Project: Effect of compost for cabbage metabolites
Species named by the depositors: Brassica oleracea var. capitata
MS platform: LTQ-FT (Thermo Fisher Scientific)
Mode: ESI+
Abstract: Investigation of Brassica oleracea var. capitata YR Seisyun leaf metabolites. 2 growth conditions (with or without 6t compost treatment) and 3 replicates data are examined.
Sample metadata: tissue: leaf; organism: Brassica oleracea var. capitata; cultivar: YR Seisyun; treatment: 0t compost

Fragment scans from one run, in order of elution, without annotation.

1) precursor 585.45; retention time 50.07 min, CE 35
[241.27,49]
[269.28,41]
[295.45,48]
[309.30,68]
[323.26,48]
[333.35,73]
[335.28,43]
[337.35,73]
[355.32,39]
[363.46,48]
[369.40,43]
[377.22,40]
[395.33,51]
[447.48,68]
[459.39,40]
[461.24,99]
[473.29,73]
[475.39,286]
[487.49,76]
[489.42,61]
[493.38,509]
[501.40,97]
[511.37,281]
[515.46,67]
[529.31,58]
[543.43,48]
[549.54,82]
[567.40,999]

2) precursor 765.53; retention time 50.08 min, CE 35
[337.44,67]
[352.15,75]
[410.22,81]
[415.48,133]
[429.19,87]
[469.71,66]
[470.33,108]
[539.45,86]
[540.32,132]
[541.73,125]
[553.36,89]
[567.55,67]
[568.65,94]
[584.63,118]
[585.60,444]
[586.50,736]
[593.61,81]
[635.47,218]
[653.51,999]
[655.21,263]
[667.57,202]
[677.68,95]
[695.24,72]
[706.26,88]
[723.46,67]
[730.14,234]
[733.50,179]
[747.37,360]

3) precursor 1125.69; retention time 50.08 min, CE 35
[995.66,79]
[996.59,48]
[1038.70,33]
[1065.99,134]
[1066.68,999]
[1067.63,771]
[1096.62,40]
[1097.69,31]
[1106.66,257]
[1107.66,208]

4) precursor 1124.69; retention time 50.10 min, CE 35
[994.53,67]
[995.60,82]
[1037.59,32]
[1038.63,31]
[1065.63,967]
[1066.60,999]
[1095.62,34]
[1096.71,32]
[1105.70,217]
[1106.63,265]

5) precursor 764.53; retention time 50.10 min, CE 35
[307.11,103]
[335.18,47]
[337.29,42]
[483.27,36]
[493.47,34]
[529.22,40]
[567.34,230]
[585.41,999]
[652.65,77]
[729.31,139]
[746.59,93]

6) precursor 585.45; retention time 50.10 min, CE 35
[307.38,58]
[309.25,47]
[323.43,37]
[327.31,34]
[333.28,62]
[335.29,83]
[337.37,77]
[341.27,37]
[353.30,36]
[355.31,49]
[369.40,44]
[395.23,51]
[419.41,45]
[421.40,34]
[423.22,48]
[461.31,52]
[473.47,41]
[475.30,212]
[487.45,53]
[493.44,510]
[497.46,50]
[501.43,71]
[511.48,184]
[515.39,63]
[529.34,58]
[531.53,34]
[549.57,47]
[567.46,999]

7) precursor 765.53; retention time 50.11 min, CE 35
[283.34,42]
[308.47,53]
[335.76,45]
[341.10,150]
[362.14,48]
[367.58,75]
[411.49,129]
[423.83,119]
[487.13,42]
[540.45,75]
[555.47,65]
[563.40,88]
[567.87,90]
[568.59,43]
[585.50,65]
[586.38,388]
[624.55,52]
[636.51,84]
[653.24,999]
[655.29,273]
[663.70,49]
[667.63,84]
[679.45,76]
[706.68,77]
[707.63,63]
[729.89,156]
[745.95,51]
[747.44,280]

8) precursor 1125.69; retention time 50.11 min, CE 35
[995.74,30]
[996.63,64]
[1039.77,34]
[1066.59,379]
[1067.63,999]
[1097.68,37]
[1106.74,84]
[1107.68,234]

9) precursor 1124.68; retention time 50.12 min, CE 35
[994.59,75]
[995.63,61]
[1037.63,36]
[1038.68,33]
[1065.69,999]
[1066.61,864]
[1095.69,35]
[1096.66,31]
[1105.69,231]
[1106.66,212]

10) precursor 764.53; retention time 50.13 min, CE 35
[307.25,62]
[335.39,55]
[475.49,32]
[485.69,42]
[567.39,206]
[585.38,999]
[633.26,34]
[651.48,80]
[652.39,104]
[666.38,39]
[705.58,31]
[719.59,37]
[729.39,192]
[745.33,35]
[746.39,40]

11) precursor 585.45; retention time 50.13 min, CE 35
[201.28,43]
[213.34,60]
[215.16,46]
[241.23,64]
[313.44,49]
[333.29,56]
[335.28,76]
[337.20,43]
[369.38,45]
[383.29,45]
[391.39,45]
[395.30,60]
[447.43,53]
[449.36,46]
[451.35,47]
[461.32,102]
[473.36,66]
[475.52,247]
[477.44,48]
[487.41,110]
[489.31,49]
[493.39,548]
[501.53,56]
[511.45,221]
[515.52,85]
[529.46,60]
[549.48,86]
[567.52,999]

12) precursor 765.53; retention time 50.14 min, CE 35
[295.26,63]
[339.35,59]
[349.27,69]
[355.25,63]
[390.02,93]
[408.22,162]
[417.39,62]
[445.28,56]
[461.57,72]
[505.29,81]
[512.36,65]
[516.29,57]
[541.68,72]
[586.26,699]
[593.45,115]
[635.17,121]
[636.54,92]
[637.48,85]
[645.59,66]
[651.22,59]
[653.51,999]
[655.13,63]
[663.58,76]
[667.29,84]
[674.26,62]
[681.48,88]
[706.59,68]
[747.29,341]

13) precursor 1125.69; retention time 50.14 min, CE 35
[995.61,67]
[996.68,75]
[1038.70,33]
[1039.67,46]
[1066.05,204]
[1066.78,896]
[1067.68,999]
[1096.62,31]
[1097.61,53]
[1106.63,212]
[1107.70,284]

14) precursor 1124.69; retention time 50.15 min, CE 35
[994.54,65]
[995.59,67]
[1038.64,39]
[1065.69,999]
[1066.63,832]
[1095.65,35]
[1096.76,31]
[1105.69,214]
[1106.67,228]

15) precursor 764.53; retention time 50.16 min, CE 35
[307.41,39]
[335.35,67]
[373.95,41]
[419.54,34]
[461.36,35]
[472.96,31]
[567.37,140]
[585.44,999]
[651.58,51]
[652.35,116]
[705.98,36]
[728.72,59]
[729.46,123]
[746.31,85]

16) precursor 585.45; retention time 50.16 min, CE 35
[199.14,66]
[213.20,62]
[307.21,52]
[309.34,70]
[333.24,48]
[335.38,48]
[337.32,83]
[341.31,56]
[369.40,56]
[383.29,55]
[391.34,53]
[395.34,62]
[409.43,61]
[411.49,47]
[447.37,52]
[461.33,136]
[473.39,70]
[475.38,278]
[487.51,89]
[489.37,60]
[493.48,620]
[501.32,81]
[511.42,216]
[515.49,115]
[529.46,90]
[531.48,49]
[549.29,71]
[567.40,999]

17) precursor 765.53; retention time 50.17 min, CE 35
[307.45,100]
[343.43,50]
[394.11,61]
[429.28,136]
[474.53,50]
[483.43,84]
[491.29,61]
[503.50,76]
[512.36,54]
[533.42,53]
[555.55,44]
[579.52,53]
[583.30,54]
[586.41,383]
[635.53,205]
[636.41,58]
[637.25,53]
[651.43,79]
[653.52,999]
[654.88,124]
[655.57,94]
[667.23,120]
[680.52,43]
[722.69,85]
[729.65,55]
[733.25,54]
[747.12,325]
[748.03,76]

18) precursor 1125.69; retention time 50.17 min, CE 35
[995.60,56]
[996.58,70]
[1039.56,35]
[1066.59,999]
[1067.64,919]
[1097.62,37]
[1106.67,219]
[1107.68,231]

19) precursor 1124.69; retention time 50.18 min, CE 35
[994.64,78]
[995.65,49]
[1065.67,999]
[1066.64,794]
[1095.62,36]
[1096.65,31]
[1105.67,228]
[1106.66,223]

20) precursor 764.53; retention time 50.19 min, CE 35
[307.28,56]
[333.32,36]
[335.31,64]
[383.45,32]
[475.52,51]
[485.37,33]
[489.50,47]
[493.56,75]
[501.29,51]
[515.30,31]
[567.45,266]
[585.49,999]
[625.42,42]
[650.27,32]
[651.70,86]
[652.44,95]
[655.42,41]
[705.91,48]
[711.40,42]
[729.21,219]
[745.25,30]
[746.47,104]
[747.19,39]

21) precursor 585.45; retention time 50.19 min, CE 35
[241.26,47]
[255.24,50]
[295.37,45]
[309.35,59]
[311.36,64]
[327.33,52]
[333.36,47]
[335.42,58]
[337.40,58]
[341.30,48]
[369.38,44]
[381.31,53]
[387.42,64]
[395.32,55]
[405.41,46]
[409.31,46]
[461.31,57]
[473.35,56]
[475.47,201]
[487.46,82]
[489.40,60]
[493.41,508]
[501.27,67]
[511.52,161]
[515.46,77]
[529.48,117]
[549.42,85]
[567.46,999]

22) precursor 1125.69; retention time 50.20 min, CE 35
[995.56,74]
[996.63,75]
[1039.66,32]
[1066.60,915]
[1067.65,999]
[1096.69,33]
[1097.73,37]
[1106.64,200]
[1107.77,285]

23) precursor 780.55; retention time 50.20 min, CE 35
[269.35,99]
[307.35,130]
[312.48,109]
[334.40,93]
[336.35,110]
[343.25,110]
[348.87,108]
[441.03,116]
[446.43,223]
[449.26,213]
[474.49,222]
[482.91,150]
[499.21,99]
[500.15,422]
[502.33,341]
[518.35,999]
[520.53,396]
[523.26,173]
[541.56,109]
[568.11,138]
[571.95,136]
[587.53,150]
[606.28,97]
[655.22,168]
[668.53,137]
[715.00,150]
[744.67,123]
[761.36,218]

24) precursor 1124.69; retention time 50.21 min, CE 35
[994.57,47]
[995.63,72]
[1038.62,42]
[1065.68,760]
[1066.66,999]
[1096.72,42]
[1105.77,202]
[1106.68,228]

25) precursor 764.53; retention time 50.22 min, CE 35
[306.94,46]
[309.35,58]
[335.30,72]
[473.21,37]
[497.53,35]
[567.30,228]
[585.43,999]
[601.61,48]
[627.60,38]
[634.44,39]
[651.45,115]
[652.57,89]
[728.66,74]
[729.51,97]
[746.56,89]
[747.31,62]

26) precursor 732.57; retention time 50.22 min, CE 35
[552.38,94]
[570.44,999]
[714.63,64]

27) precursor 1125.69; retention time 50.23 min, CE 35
[995.66,62]
[996.63,59]
[1038.68,31]
[1039.67,41]
[1066.17,214]
[1066.77,840]
[1067.62,999]
[1096.65,30]
[1097.71,36]
[1106.63,212]
[1107.67,266]

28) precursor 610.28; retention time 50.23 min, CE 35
[195.15,141]
[236.19,73]
[365.29,114]
[366.33,44]
[368.20,118]
[397.27,999]
[398.27,225]
[434.26,37]
[436.14,145]
[448.26,995]
[449.29,231]
[577.28,226]
[578.30,87]
[592.28,34]

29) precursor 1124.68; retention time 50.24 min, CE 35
[994.47,37]
[995.62,75]
[1065.65,598]
[1066.61,999]
[1096.71,39]
[1105.64,128]
[1106.61,268]

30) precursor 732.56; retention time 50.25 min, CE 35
[552.46,86]
[570.37,999]
[714.37,57]

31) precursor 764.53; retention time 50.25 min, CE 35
[291.33,37]
[335.01,78]
[361.16,34]
[391.89,35]
[439.21,33]
[463.13,57]
[493.36,93]
[508.18,53]
[511.97,38]
[551.54,51]
[567.55,301]
[585.38,999]
[592.36,49]
[634.31,101]
[651.51,137]
[652.39,170]
[654.55,31]
[690.52,36]
[705.39,51]
[706.32,48]
[711.17,35]
[721.71,39]
[729.39,161]
[745.49,98]
[746.39,111]

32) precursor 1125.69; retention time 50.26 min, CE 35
[995.59,42]
[996.59,94]
[1039.63,38]
[1065.88,74]
[1066.85,575]
[1067.69,999]
[1097.67,46]
[1106.75,116]
[1107.68,310]

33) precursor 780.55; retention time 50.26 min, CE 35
[323.49,234]
[335.47,326]
[432.02,255]
[494.55,194]
[500.23,999]
[502.25,528]
[518.32,733]
[520.44,662]
[548.88,884]
[568.19,499]
[569.47,268]
[585.40,192]
[586.41,918]
[587.34,417]
[616.53,330]
[618.69,504]
[620.81,184]
[667.56,303]
[668.56,308]
[685.44,341]
[687.96,182]
[697.56,214]
[701.29,190]
[721.18,884]
[722.21,457]
[740.31,192]
[744.39,420]
[762.04,184]

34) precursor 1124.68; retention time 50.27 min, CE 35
[994.56,73]
[995.58,66]
[1037.65,31]
[1038.64,36]
[1065.65,827]
[1066.60,999]
[1096.62,37]
[1105.64,188]
[1106.62,249]

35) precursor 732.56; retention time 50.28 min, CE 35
[552.47,104]
[570.45,999]
[714.55,43]

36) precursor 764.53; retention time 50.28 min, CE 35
[285.43,45]
[331.63,66]
[337.22,40]
[349.28,90]
[359.26,44]
[390.12,49]
[446.97,47]
[475.34,94]
[477.45,49]
[485.31,39]
[493.49,102]
[500.50,87]
[521.54,48]
[522.44,50]
[567.36,57]
[571.57,44]
[585.43,999]
[633.68,45]
[651.53,164]
[652.46,318]
[666.59,49]
[714.76,37]
[728.56,76]
[729.37,115]
[737.27,37]
[745.16,44]
[746.28,86]
[747.05,43]

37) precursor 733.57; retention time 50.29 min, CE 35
[280.50,32]
[553.06,114]
[553.77,46]
[570.13,140]
[571.45,999]
[594.29,38]
[603.32,55]
[621.29,39]
[714.97,49]
[715.86,167]

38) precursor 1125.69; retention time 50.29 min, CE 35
[995.67,50]
[996.57,76]
[1039.58,35]
[1065.96,100]
[1066.66,637]
[1067.61,999]
[1106.64,166]
[1107.62,293]

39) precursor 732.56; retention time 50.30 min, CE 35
[552.46,80]
[570.36,999]

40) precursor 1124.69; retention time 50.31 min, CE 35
[994.58,61]
[995.57,75]
[1038.62,33]
[1065.63,762]
[1066.61,999]
[1096.71,32]
[1105.65,176]
[1106.64,241]

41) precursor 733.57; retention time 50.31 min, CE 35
[415.54,35]
[553.03,110]
[553.72,46]
[570.20,188]
[570.81,288]
[571.46,999]
[577.46,41]
[592.03,36]
[604.66,58]
[621.62,39]
[629.32,34]
[635.57,40]
[715.80,59]

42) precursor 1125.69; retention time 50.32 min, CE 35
[995.73,46]
[996.65,49]
[1038.65,33]
[1066.59,999]
[1067.65,736]
[1096.65,35]
[1106.65,211]
[1107.67,195]

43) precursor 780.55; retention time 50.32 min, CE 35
[233.13,238]
[283.19,856]
[301.89,403]
[309.31,329]
[322.99,253]
[338.40,269]
[343.15,398]
[431.95,289]
[467.66,426]
[480.20,282]
[493.57,254]
[500.21,999]
[502.19,716]
[504.95,357]
[506.51,764]
[527.28,323]
[553.71,814]
[582.39,410]
[586.33,242]
[618.28,621]
[668.47,355]
[678.22,520]
[681.16,349]
[721.62,215]
[730.23,944]
[744.34,548]
[761.64,855]
[762.63,539]

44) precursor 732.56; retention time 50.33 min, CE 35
[552.51,93]
[570.42,999]

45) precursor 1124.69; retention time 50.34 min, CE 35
[994.57,65]
[995.63,73]
[1038.63,45]
[1065.65,845]
[1066.59,999]
[1096.68,32]
[1105.78,246]
[1106.68,223]

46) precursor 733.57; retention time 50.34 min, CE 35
[521.46,50]
[523.75,34]
[535.35,66]
[552.60,87]
[553.61,69]
[570.56,342]
[571.37,999]
[621.65,53]
[635.67,53]
[659.62,63]
[704.66,47]
[715.41,51]

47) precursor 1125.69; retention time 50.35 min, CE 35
[995.56,63]
[996.54,76]
[1038.71,36]
[1039.68,33]
[1066.06,224]
[1066.77,999]
[1067.66,862]
[1097.74,43]
[1106.62,263]
[1107.65,258]

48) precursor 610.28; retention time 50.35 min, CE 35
[195.19,142]
[236.22,73]
[365.24,117]
[366.24,45]
[368.18,95]
[397.27,959]
[398.24,239]
[436.15,151]
[448.25,999]
[449.29,233]
[577.31,236]
[578.29,78]
[592.29,32]

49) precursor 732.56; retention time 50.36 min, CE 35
[552.52,92]
[570.41,999]
[714.45,32]

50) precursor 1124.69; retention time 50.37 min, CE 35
[994.62,41]
[995.73,75]
[1038.65,35]
[1065.65,593]
[1066.61,999]
[1096.67,37]
[1105.67,133]
[1106.65,254]

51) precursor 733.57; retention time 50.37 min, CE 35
[552.91,76]
[570.40,171]
[571.45,999]
[592.39,32]
[612.24,45]
[621.56,31]
[671.34,32]
[716.05,56]
